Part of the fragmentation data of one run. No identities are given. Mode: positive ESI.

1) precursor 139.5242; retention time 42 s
# low (up to 10%)
90.9745; 95.0841; 65.0383; 89.0581; 100.1121; 84.9591; 116.1057; 112.8960; 72.9355; 87.0429
# mid (10 to 40%)
64.9265; 77.0377; 67.0532; 84.0801; 91.0531; 79.0528; 81.0695
# high (over 40%)
62.9281

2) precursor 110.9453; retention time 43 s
# low (up to 10%)
91.0525; 67.0543; 69.0691; 93.0564; 79.0518; 106.9499; 72.9362; 93.0664; 89.0585
# mid (10 to 40%)
77.0380; 90.9754
# high (over 40%)
62.9283; 64.9264

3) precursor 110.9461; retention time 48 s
# low (up to 10%)
84.0795; 91.0538; 81.0685; 67.0537; 90.9760; 72.9364; 70.0642; 73.0287; 105.0680
# mid (10 to 40%)
64.9266; 77.0376; 79.0535
# high (over 40%)
62.9283

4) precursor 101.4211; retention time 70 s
# low (up to 10%)
90.9768; 81.0676; 79.0528; 72.9362; 96.9231
# mid (10 to 40%)
64.9266; 77.0374; 67.0540; 91.0537
# high (over 40%)
62.9283

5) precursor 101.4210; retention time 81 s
# low (up to 10%)
65.0378; 67.0534; 72.9361; 84.0816; 80.9464; 90.9754; 93.0687; 70.0644; 81.0672
# mid (10 to 40%)
77.0378; 91.0535; 79.0536
# high (over 40%)
62.9284; 64.9268

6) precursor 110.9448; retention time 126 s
# low (up to 10%)
94.0640; 87.0432; 81.0690; 93.0692; 95.0833; 69.0329; 72.9349; 97.0637
# mid (10 to 40%)
77.0387; 90.9761; 91.0539; 73.0279; 79.0534; 65.0381; 67.0536; 89.0589
# high (over 40%)
62.9285; 64.9268

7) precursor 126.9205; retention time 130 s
# low (up to 10%)
79.0537; 67.0535; 89.0585; 69.0689; 73.0294; 107.0840; 81.0682; 71.0486; 97.0640; 84.0801; 112.8954; 93.0686; 84.9585; 95.0855; 87.0425; 95.0487
# mid (10 to 40%)
64.9265; 77.0378; 91.0536; 90.9758; 65.0375
# high (over 40%)
62.9285

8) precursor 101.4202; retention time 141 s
# low (up to 10%)
65.0378; 93.0682; 81.0693; 94.0635; 87.0427; 95.0837; 71.0493; 70.0645; 84.9596; 69.0694; 80.0493; 69.0327
# mid (10 to 40%)
77.0377; 79.0536; 91.0536; 90.9759; 67.0534; 73.0274; 89.0587
# high (over 40%)
62.9282; 64.9261

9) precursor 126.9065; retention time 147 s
# low (up to 10%)
105.0579; 90.9680; 80.0420; 123.0682; 109.0538; 87.0346; 81.0607; 71.0422; 84.0727; 95.0767; 122.9112; 80.9389
# mid (10 to 40%)
77.0302; 64.9203; 67.0468; 79.0465; 91.0449; 89.0499; 73.0206; 107.0376; 65.0316
# high (over 40%)
62.9224

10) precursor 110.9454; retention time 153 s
# low (up to 10%)
73.0277; 93.0687; 95.0844; 84.0803; 106.0644; 107.0841; 87.0427; 70.0644; 69.0326; 101.0592; 83.0482; 97.0659
# mid (10 to 40%)
64.9264; 77.0379; 89.0596; 67.0528; 91.0533; 79.0529; 81.0696; 65.0373; 90.9760
# high (over 40%)
62.9281

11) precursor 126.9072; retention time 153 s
# low (up to 10%)
89.0504; 105.0599; 97.0538; 73.0200; 65.0312; 81.0609; 69.0624; 70.0572; 109.0527; 107.0378; 84.9505
# mid (10 to 40%)
64.9201; 77.0305; 67.0474; 91.0442; 79.0455; 87.0345; 90.9665; 93.0565; 123.0669
# high (over 40%)
62.9223

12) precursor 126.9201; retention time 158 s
# low (up to 10%)
70.0654; 71.0476; 93.0690; 109.0637; 101.0579; 107.0821; 121.1006; 95.0857
# mid (10 to 40%)
64.9262; 91.0534; 67.0532; 79.0532; 65.0377; 90.9750; 81.0683; 73.0276; 89.0583; 69.0694; 123.0784; 105.0687
# high (over 40%)
62.9283; 77.0381

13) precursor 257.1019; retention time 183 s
# low (up to 10%)
97.0543; 95.0743; 80.0419; 83.0395; 99.0337
# mid (10 to 40%)
64.9195; 77.0308; 79.0455; 91.0445; 67.0470; 87.0347; 81.0611; 93.0593; 65.0312; 123.0675; 73.0197; 90.9662; 71.0414; 89.0493; 105.0581; 69.0624
# high (over 40%)
62.9221

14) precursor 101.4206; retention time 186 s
# low (up to 10%)
95.0834; 97.0638; 94.0646; 70.0648; 69.0683; 93.0567; 80.9456
# mid (10 to 40%)
77.0377; 64.9264; 67.0534; 91.0536; 65.0381; 89.0585; 79.0538; 73.0270; 90.9748; 71.0476; 80.0518; 93.0687; 81.0689; 87.0427
# high (over 40%)
62.9283

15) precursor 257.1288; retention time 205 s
# mid (10 to 40%)
64.9267; 79.0535; 67.0533; 89.0585; 71.0478; 81.0690; 69.0331; 123.0794; 95.0838; 87.0431; 69.0698; 121.0634; 65.0375; 73.0274; 70.0648; 97.0638; 119.0834
# high (over 40%)
105.0688; 62.9283; 93.0688; 77.0377; 91.0533

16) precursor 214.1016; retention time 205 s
# low (up to 10%)
106.0711; 65.0380; 95.0846; 123.0789; 103.0534
# mid (10 to 40%)
93.0689; 77.0375; 79.0533; 64.9267; 91.0535; 71.0481; 69.0326; 121.0634; 73.0282; 89.0592; 81.0691; 67.0535; 90.9758; 87.0442; 69.0689
# high (over 40%)
105.0689; 62.9283

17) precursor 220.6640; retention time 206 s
# low (up to 10%)
85.0276; 67.0535; 89.0590; 83.0478; 81.0700; 65.0381; 73.0277; 95.0844; 90.9758; 123.0802; 70.0643
# mid (10 to 40%)
93.0692; 62.9281; 77.0377; 91.0532; 69.0331; 64.9261; 79.0533; 121.0631; 106.0712; 71.0477
# high (over 40%)
105.0689

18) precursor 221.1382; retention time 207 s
# low (up to 10%)
87.0435; 67.0538; 106.0723; 71.0484; 89.0591; 81.0683; 83.0472; 85.0283; 107.0851; 90.9756; 69.0703; 73.0272; 123.0792
# mid (10 to 40%)
62.9284; 93.0688; 77.0378; 91.0533; 64.9261; 79.0537; 69.0331; 121.0638
# high (over 40%)
105.0689

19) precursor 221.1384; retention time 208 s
# low (up to 10%)
71.0482; 71.0846; 95.0846; 73.0284; 65.0376; 106.0704; 69.0692; 83.0483; 87.0431
# mid (10 to 40%)
93.0690; 62.9284; 77.0381; 91.0535; 69.0322; 64.9267; 79.0537; 121.0641; 67.0534; 85.0274; 89.0585; 81.0685
# high (over 40%)
105.0689

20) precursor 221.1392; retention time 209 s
# low (up to 10%)
87.0432; 65.0380; 85.0276; 69.0697; 95.0853; 73.0278; 90.9757; 123.0797
# mid (10 to 40%)
62.9282; 77.0379; 91.0536; 69.0330; 79.0535; 64.9263; 67.0534; 121.0635; 106.0725; 71.0482; 89.0590; 81.0697
# high (over 40%)
105.0690; 93.0690

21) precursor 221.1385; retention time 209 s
# low (up to 10%)
89.0589; 106.0714; 71.0484; 81.0690; 87.0435; 83.0486; 73.0281; 71.0848; 85.0276; 95.0837; 65.0376; 90.9767
# mid (10 to 40%)
62.9287; 93.0689; 69.0325; 77.0377; 79.0536; 91.0534; 64.9261; 67.0535; 121.0640
# high (over 40%)
105.0689

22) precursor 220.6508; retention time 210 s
# low (up to 10%)
106.0712; 85.0268; 89.0592; 123.0793; 71.0486; 65.0378; 83.0486; 81.0692; 71.0849; 95.0844; 87.0428; 70.0648
# mid (10 to 40%)
93.0689; 62.9283; 77.0379; 69.0330; 91.0536; 79.0535; 64.9266; 121.0636; 67.0536
# high (over 40%)
105.0690

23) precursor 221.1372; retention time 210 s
# low (up to 10%)
64.9267; 83.0482; 67.0538; 81.0693; 71.0489; 73.0279; 89.0587; 85.0272; 65.0378; 103.0536; 87.0431; 81.0324; 123.0798
# mid (10 to 40%)
62.9280; 77.0379; 91.0532; 69.0326; 121.0638; 79.0533; 106.0723
# high (over 40%)
105.0689; 93.0687

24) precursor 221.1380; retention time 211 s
# low (up to 10%)
79.0532; 106.0722; 89.0597; 85.0277; 83.0480; 64.9265; 67.0536; 87.0430; 71.0487; 94.0726; 81.0683; 95.0847; 73.0283; 65.0383; 69.0686
# mid (10 to 40%)
93.0692; 62.9283; 77.0378; 69.0329; 91.0536; 121.0636
# high (over 40%)
105.0689

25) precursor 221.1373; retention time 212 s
# low (up to 10%)
71.0485; 73.0275; 81.0695; 106.0715; 70.0650; 89.0591; 87.0427; 90.9752; 98.9838; 65.0381; 85.0276; 103.0532
# mid (10 to 40%)
93.0687; 62.9286; 77.0373; 69.0327; 91.0533; 79.0531; 121.0635; 64.9264; 67.0535
# high (over 40%)
105.0686

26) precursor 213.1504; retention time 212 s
# low (up to 10%)
85.0267; 73.0273; 95.0855; 123.0794; 106.0706; 70.0649; 83.0484
# mid (10 to 40%)
77.0379; 91.0535; 67.0530; 79.0539; 64.9262; 69.0330; 89.0588; 121.0642; 71.0481; 65.0379; 87.0441; 81.0685
# high (over 40%)
105.0688; 62.9283; 93.0690

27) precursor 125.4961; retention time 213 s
# low (up to 10%)
65.0377; 73.0273; 106.0712; 123.0796; 95.0848; 83.0475; 85.0267
# mid (10 to 40%)
93.0691; 77.0376; 91.0531; 64.9264; 79.0530; 67.0536; 89.0585; 69.0325; 81.0691; 71.0480; 87.0433; 69.0691; 98.9834
# high (over 40%)
105.0690; 62.9284

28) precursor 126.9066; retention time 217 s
# low (up to 10%)
83.0760; 109.0882
# mid (10 to 40%)
77.0300; 89.0503; 64.9201; 67.0467; 91.0438; 73.0208; 79.0452; 105.0578; 71.0408; 90.9666; 95.0751; 81.0603; 69.0625; 123.0669; 87.0339; 70.0568; 97.0543; 65.0317; 78.0345
# high (over 40%)
62.9222

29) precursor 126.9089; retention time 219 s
# low (up to 10%)
72.0738; 97.0553; 107.0756
# mid (10 to 40%)
91.0462; 67.0477; 71.0425; 89.0511; 79.0472; 87.0360; 81.0619; 65.0318; 93.0619; 105.0603; 70.0584; 95.0765; 69.0633; 90.9680; 123.0687; 73.0215
# high (over 40%)
62.9232; 64.9215; 77.0318

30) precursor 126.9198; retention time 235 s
# mid (10 to 40%)
77.0381; 67.0538; 64.9262; 88.0747; 69.0695; 91.0536; 87.0432; 79.0540; 81.0694; 73.0277; 71.0487; 71.0840; 93.0682; 119.0842; 123.0788; 65.0382; 105.0678; 95.0853; 107.0478
# high (over 40%)
62.9282; 70.0648; 89.0586

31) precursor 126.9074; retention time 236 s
# mid (10 to 40%)
89.0503; 77.0301; 67.0463; 71.0411; 91.0444; 81.0611; 88.0665; 95.0755; 87.0350; 69.0623; 73.0211; 79.0455; 123.0676; 93.0605; 105.0588; 71.0784; 83.0760; 121.0874; 90.9660
# high (over 40%)
62.9221; 70.0577; 64.9201

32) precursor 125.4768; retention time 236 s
# mid (10 to 40%)
91.0532; 67.0536; 71.0479; 69.0686; 88.0749; 81.0681; 93.0674; 87.0434; 79.0532; 95.0847; 90.9752; 65.0378; 73.0273; 123.0795; 105.0679; 71.0852; 107.0850
# high (over 40%)
62.9284; 70.0648; 89.0585; 77.0378; 64.9267

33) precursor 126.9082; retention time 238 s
# mid (10 to 40%)
88.0673; 87.0355; 81.0622; 67.0476; 64.9207; 71.0423; 79.0465; 91.0452; 71.0787; 69.0635; 95.0760; 93.0607; 90.9669; 73.0212; 123.0684; 107.0744; 105.0596; 65.0322
# high (over 40%)
70.0584; 62.9227; 77.0311; 89.0513

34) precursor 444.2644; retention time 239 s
# mid (10 to 40%)
77.0384; 64.9266; 79.0533; 71.0488; 67.0538; 91.0533; 88.0755; 87.0430; 95.0844; 73.0282; 81.0693; 69.0695; 65.0379; 133.0849; 105.0689; 71.0846; 90.9758; 68.0489; 123.0798
# high (over 40%)
70.0644; 62.9281; 89.0584

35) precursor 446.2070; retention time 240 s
# mid (10 to 40%)
107.0841; 77.0377; 91.0532; 88.0748; 73.0282; 64.9259; 67.0532; 87.0435; 79.0532; 71.0481; 81.0695; 69.0323; 100.0748; 135.0799; 65.0379; 105.0683; 133.0848; 69.0688
# high (over 40%)
119.0842; 62.9284; 70.0644; 89.0591

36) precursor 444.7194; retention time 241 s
# low (up to 10%)
69.0270; 64.9213; 71.0421; 79.0462; 73.0211; 105.0599; 88.0670; 81.0625; 67.0474; 87.0354; 69.0627; 83.0412; 100.0657
# mid (10 to 40%)
107.0756; 62.9231; 91.0455; 89.0513; 70.0586; 77.0316; 135.0679; 120.0772
# high (over 40%)
119.0741

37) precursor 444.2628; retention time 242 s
# low (up to 10%)
69.0333; 135.0795; 79.0538; 77.0375; 67.0534; 64.9260; 71.0483; 105.0688; 87.0432; 83.0493; 73.0274; 69.0693; 88.0752; 65.0381; 85.0279
# mid (10 to 40%)
107.0847; 62.9282; 91.0533; 70.0646; 89.0591; 120.0873
# high (over 40%)
119.0845

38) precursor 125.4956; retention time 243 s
# low (up to 10%)
62.9281; 120.0874; 69.0329; 77.0381; 105.0686; 79.0537; 64.9266; 89.0593; 87.0435; 85.0271; 71.0482; 67.0534; 88.0745; 65.0381; 83.0481; 73.0280; 117.0684; 93.0685
# mid (10 to 40%)
107.0845; 91.0537; 70.0646
# high (over 40%)
119.0846

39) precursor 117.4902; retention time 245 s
# low (up to 10%)
81.0694; 93.0695; 73.0279; 108.0877; 65.0381; 115.0523
# mid (10 to 40%)
69.0328; 88.0747; 77.0385; 89.0593; 64.9267; 79.0534; 67.0537; 105.0689; 83.0481; 85.0276; 71.0488; 87.0429
# high (over 40%)
107.0846; 70.0645; 91.0535; 62.9284

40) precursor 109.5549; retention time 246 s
# mid (10 to 40%)
91.0534; 64.9265; 88.0748; 67.0535; 79.0534; 69.0684; 87.0436; 71.0493; 73.0280; 69.0328; 81.0696; 105.0691; 65.0383; 93.0674; 95.0845; 80.0517; 71.0847
# high (over 40%)
70.0644; 62.9284; 107.0843; 89.0589; 77.0381

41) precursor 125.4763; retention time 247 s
# mid (10 to 40%)
67.0537; 91.0535; 79.0537; 88.0747; 64.9263; 81.0689; 87.0428; 69.0690; 73.0279; 71.0481; 105.0677; 65.0375; 69.0328; 95.0838; 93.0690; 123.0789
# high (over 40%)
70.0644; 119.0842; 62.9284; 89.0595; 107.0847; 77.0380

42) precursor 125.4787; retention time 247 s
# low (up to 10%)
95.0846; 69.0333; 80.0528
# mid (10 to 40%)
91.0537; 77.0376; 64.9267; 67.0536; 107.0845; 79.0530; 81.0681; 87.0427; 88.0743; 69.0693; 71.0481; 73.0283; 105.0688; 65.0379; 93.0685
# high (over 40%)
70.0647; 62.9284; 119.0846; 89.0591

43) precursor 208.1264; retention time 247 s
# low (up to 10%)
99.0424; 71.0850
# mid (10 to 40%)
89.0587; 77.0375; 88.0750; 64.9265; 67.0536; 79.0534; 91.0533; 71.0483; 87.0433; 107.0842; 73.0275; 105.0687; 81.0685; 133.0846; 69.0694; 95.0848; 83.0488
# high (over 40%)
70.0646; 62.9282; 119.0840

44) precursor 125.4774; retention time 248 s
# low (up to 10%)
80.0520; 95.0848; 71.0842; 93.0692; 65.0387
# mid (10 to 40%)
119.0837; 88.0747; 77.0382; 91.0535; 87.0433; 67.0535; 64.9267; 79.0534; 69.0695; 81.0699; 71.0479; 107.0841; 105.0694; 73.0277
# high (over 40%)
70.0645; 62.9281; 89.0589

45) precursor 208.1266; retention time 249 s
# low (up to 10%)
133.0849; 107.0848; 71.0855; 68.0496; 90.9764
# mid (10 to 40%)
88.0750; 89.0590; 77.0382; 64.9268; 67.0543; 119.0845; 91.0532; 87.0433; 79.0538; 69.0692; 73.0278; 93.0689; 71.0491; 95.0846; 65.0380
# high (over 40%)
70.0646; 62.9285

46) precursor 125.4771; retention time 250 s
# mid (10 to 40%)
64.9259; 77.0381; 88.0751; 67.0540; 119.0843; 91.0533; 79.0541; 81.0695; 87.0434; 107.0850; 71.0486; 73.0282; 105.0684; 93.0686; 95.0845; 69.0688; 65.0382; 80.0531; 71.0851
# high (over 40%)
70.0648; 62.9281; 89.0590

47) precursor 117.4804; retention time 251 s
# mid (10 to 40%)
88.0669; 64.9206; 91.0455; 73.0213; 87.0358; 67.0475; 69.0628; 79.0462; 71.0419; 81.0618; 95.0756; 93.0609; 80.0467; 105.0596; 65.0316; 101.0488; 90.9670; 71.0783
# high (over 40%)
70.0584; 62.9229; 89.0512; 77.0308

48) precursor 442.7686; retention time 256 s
# mid (10 to 40%)
64.9261; 73.0280; 91.0536; 87.0432; 95.0850; 69.0695; 79.0536; 93.0687; 71.0489; 88.0752; 81.0693; 133.0845; 71.0856; 107.0839; 65.0382; 83.0846; 90.9749
# high (over 40%)
62.9285; 89.0592; 70.0645; 77.0382; 67.0532

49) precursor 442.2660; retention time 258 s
# mid (10 to 40%)
70.0644; 81.0692; 87.0432; 64.9263; 69.0691; 79.0535; 133.0853; 91.0531; 71.0492; 107.0834; 73.0277; 95.0843; 393.3062; 93.0686; 135.1151; 83.0848; 121.0992; 65.0379
# high (over 40%)
89.0589; 62.9281; 77.0380; 67.0538

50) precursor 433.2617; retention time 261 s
# mid (10 to 40%)
77.0379; 91.0531; 67.0536; 70.0638; 64.9267; 87.0434; 69.0690; 79.0539; 73.0280; 95.0849; 135.1154; 81.0693; 107.0844; 93.0681; 88.0751; 71.0853; 71.0481; 133.0852; 121.0996; 105.0690
# high (over 40%)
62.9285; 89.0587

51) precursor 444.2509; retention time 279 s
# mid (10 to 40%)
67.0537; 69.0689; 79.0536; 93.0690; 87.0432; 64.9264; 85.0637; 91.0536; 73.0278; 95.0841; 133.0845; 105.0687; 71.0487; 107.0855; 109.0997; 123.0795; 133.0965
# high (over 40%)
89.0591; 62.9285; 70.0646; 77.0375; 81.0695

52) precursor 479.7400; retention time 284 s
# mid (10 to 40%)
69.0690; 81.0696; 71.0481; 73.0283; 213.1107; 133.0854; 105.0686; 109.0996; 93.0692; 123.0802; 107.0838; 65.0380
# high (over 40%)
89.0588; 62.9283; 67.0538; 91.0537; 77.0380; 70.0642; 87.0431; 79.0531; 95.0844; 64.9263

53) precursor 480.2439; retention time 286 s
# mid (10 to 40%)
87.0436; 79.0534; 133.0847; 69.0693; 177.0905; 123.0789; 93.0695; 161.0942
# high (over 40%)
89.0591; 213.1112; 62.9282; 195.1003; 91.0537; 67.0537; 77.0380; 85.0635; 70.0640; 81.0691; 71.0480; 64.9265; 73.0273; 95.0838

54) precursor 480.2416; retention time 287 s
# mid (10 to 40%)
77.0378; 85.0636; 73.0274; 275.1620; 67.0534; 177.0895; 81.0687; 69.0694; 139.0736; 161.0946; 95.0847; 257.1519; 64.9269; 179.1051; 71.0486; 93.0685; 107.0852
# high (over 40%)
213.1113; 70.0648; 89.0588; 195.1005; 62.9283

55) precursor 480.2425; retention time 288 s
# mid (10 to 40%)
77.0378; 73.0279; 88.0745; 177.0893; 67.0537; 79.0534; 64.9269; 81.0693; 161.0940; 87.0429; 95.0839; 257.1520; 91.0534; 139.0746; 93.0683; 69.0690
# high (over 40%)
213.1107; 70.0646; 89.0588; 195.1003; 62.9282; 85.0640

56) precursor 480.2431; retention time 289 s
# mid (10 to 40%)
213.1104; 87.0432; 77.0377; 67.0535; 73.0279; 195.1004; 79.0532; 81.0694; 95.0844; 69.0690; 91.0534; 64.9265; 98.9833; 71.0850; 107.0852; 133.0855; 93.0689; 71.0484
# high (over 40%)
70.0644; 89.0585; 62.9282; 88.0748

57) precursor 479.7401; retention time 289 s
# mid (10 to 40%)
67.0536; 81.0693; 91.0536; 73.0272; 87.0428; 213.1112; 77.0380; 69.0690; 64.9263; 79.0535; 71.0849; 195.1003; 85.0646; 107.0844; 105.0685; 80.0517; 95.0845; 123.0796
# high (over 40%)
70.0642; 89.0590; 62.9282; 88.0751

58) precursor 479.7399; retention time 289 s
# mid (10 to 40%)
67.0534; 88.0748; 73.0275; 77.0377; 87.0437; 91.0535; 69.0691; 81.0687; 79.0535; 71.0482; 71.0847; 64.9262; 213.1105; 133.0852; 80.0522; 98.9832; 65.0374; 195.1006; 95.0838
# high (over 40%)
70.0648; 89.0589; 62.9285

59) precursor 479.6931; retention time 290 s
# mid (10 to 40%)
88.0663; 77.0305; 91.0448; 73.0211; 67.0470; 81.0613; 69.0623; 95.0751; 71.0774; 87.0347; 79.0450; 98.9732; 133.0712; 71.0413; 64.9199; 213.0902; 133.0853; 105.0584; 115.0416
# high (over 40%)
70.0579; 89.0507; 62.9223

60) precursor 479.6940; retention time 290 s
# mid (10 to 40%)
67.0466; 77.0296; 79.0450; 69.0624; 87.0347; 91.0442; 81.0613; 71.0779; 95.0757; 71.0416; 64.9201; 98.9734; 133.0743; 97.0546; 65.0304; 93.0596; 109.0887
# high (over 40%)
70.0578; 89.0502; 62.9220; 88.0661; 73.0205

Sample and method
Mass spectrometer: 6540 Q-TOF LC/MS
Study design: Each run is a single purified toxin, so there are no biological comparison groups.
Preparation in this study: Purified toxin standards analysed by reverse-phase LC-MS/MS on an Agilent 6540 Q-TOF.
This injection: run type: standard; material: azaspiracid AZA-1
Data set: MetaboLights MTBLS599 - GNPS Marine toxins spectral database for dereplication purpose
Repository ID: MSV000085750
